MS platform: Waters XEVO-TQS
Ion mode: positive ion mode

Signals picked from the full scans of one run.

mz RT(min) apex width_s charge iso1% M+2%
214.887 1.55 2.0e6 45 - - -
140.474 1.55 1.9e6 18 - - -
195.292 1.55 1.8e6 20 - - -
59.139 1.58 2.9e7 14 - - -
59.075 1.58 2.7e7 14 - - -
58.755 1.58 2.1e7 16 - - -
58.563 1.58 1.4e7 14 - - -
60.420 1.58 1.1e7 14 - - -
173.070 1.58 9.8e6 41 - - -
173.006 1.58 9.8e6 45 - - -
172.814 1.58 8.1e6 39 - - -
181.587 1.58 6.8e6 14 - - -
198.878 1.58 5.5e6 18 - - -
199.198 1.58 5.3e6 20 - - -
139.385 1.58 5.1e6 16 - - -
199.326 1.58 4.4e6 16 - - -
172.622 1.58 3.9e6 24 - - -
129.011 1.58 3.6e6 131 - - -
197.277 1.58 3.6e6 10 - - -
150.144 1.58 3.5e6 45 - - -
124.848 1.58 3.5e6 35 - - -
125.168 1.58 3.4e6 33 - - -
196.893 1.58 3.3e6 27 - - -
55.745 1.58 3.3e6 37 - - -
180.243 1.58 3.2e6 14 - - -
196.636 1.58 2.7e6 77 - - -
179.794 1.58 2.6e6 8 - - -
197.405 1.58 2.4e6 45 - - -
238.772 1.58 2.3e6 12 - - -
129.395 1.58 2.2e6 39 - - -
204.641 1.58 2.2e6 14 - - -
59.331 1.61 2.6e7 14 - - -
58.627 1.61 2.3e7 14 - - -
58.691 1.61 2.2e7 14 - - -
173.326 1.61 1.0e7 57 - - -
172.878 1.61 9.0e6 45 - - -
173.455 1.61 7.6e6 67 - - -
127.858 1.61 7.3e6 45 - - -
139.193 1.61 6.1e6 39 - - -
173.647 1.61 5.5e6 16 - - -
128.498 1.61 5.4e6 16 - - -
127.730 1.61 5.3e6 33 - - -
173.711 1.61 5.1e6 12 - - -
138.809 1.61 5.0e6 14 - - -
198.814 1.61 4.5e6 20 - - -
128.562 1.61 4.4e6 14 - - -
125.424 1.61 4.3e6 16 - - -
138.681 1.61 4.3e6 37 - - -
56.321 1.61 3.8e6 12 - - -
127.602 1.61 3.3e6 63 - - -
162.376 1.61 3.2e6 16 - - -
174.287 1.61 3.2e6 18 - - -
149.824 1.61 2.9e6 43 - - -
182.100 1.61 2.8e6 45 - - -
174.095 1.61 2.8e6 39 - - -
56.385 1.61 2.6e6 10 - - -
228.014 1.61 2.6e6 18 - - -
337.575 1.61 2.5e6 31 - - -
221.931 1.61 2.2e6 14 - - -
227.310 1.65 2.0e7 12 - - -
227.054 1.65 1.9e7 14 - - -
227.118 1.65 1.9e7 12 - - -
227.246 1.65 1.9e7 16 - - -
227.182 1.65 1.7e7 12 - - -
226.990 1.65 1.4e7 14 - - -
227.438 1.65 1.3e7 14 - - -
226.926 1.65 1.3e7 22 - - -
227.566 1.65 1.1e7 10 - - -
227.502 1.65 1.1e7 20 - - -
226.734 1.65 1.0e7 10 - - -
285.261 1.65 9.9e6 20 - - -
285.133 1.65 9.6e6 16 - - -
285.581 1.65 8.8e6 14 - - -
227.630 1.65 8.6e6 8 - - -
285.325 1.65 8.3e6 14 - - -
285.645 1.65 7.8e6 18 - - -
128.050 1.65 7.3e6 88 - - -
285.517 1.65 7.1e6 16 - - -
227.694 1.65 6.5e6 14 - - -
139.257 1.65 6.1e6 12 - - -
139.129 1.65 5.9e6 37 - - -
199.454 1.65 5.0e6 27 - - -
344.170 1.65 4.8e6 10 - - -
227.758 1.65 4.3e6 8 - - -
196.828 1.65 3.6e6 59 - - -
198.622 1.65 3.5e6 75 - - -
174.159 1.65 2.8e6 49 - - -
227.374 1.68 1.3e7 12 - - -
226.862 1.68 1.2e7 12 - - -
285.069 1.68 1.1e7 16 - - -
226.798 1.68 1.0e7 16 - - -
284.941 1.68 9.9e6 16 - - -
285.005 1.68 9.8e6 16 - - -
285.453 1.68 8.6e6 16 - - -
226.670 1.68 8.3e6 16 - - -
285.389 1.68 8.0e6 14 - - -
285.197 1.68 7.3e6 18 - - -
128.306 1.68 7.2e6 63 - - -
284.877 1.68 7.2e6 16 - - -
284.749 1.68 5.5e6 12 - - -
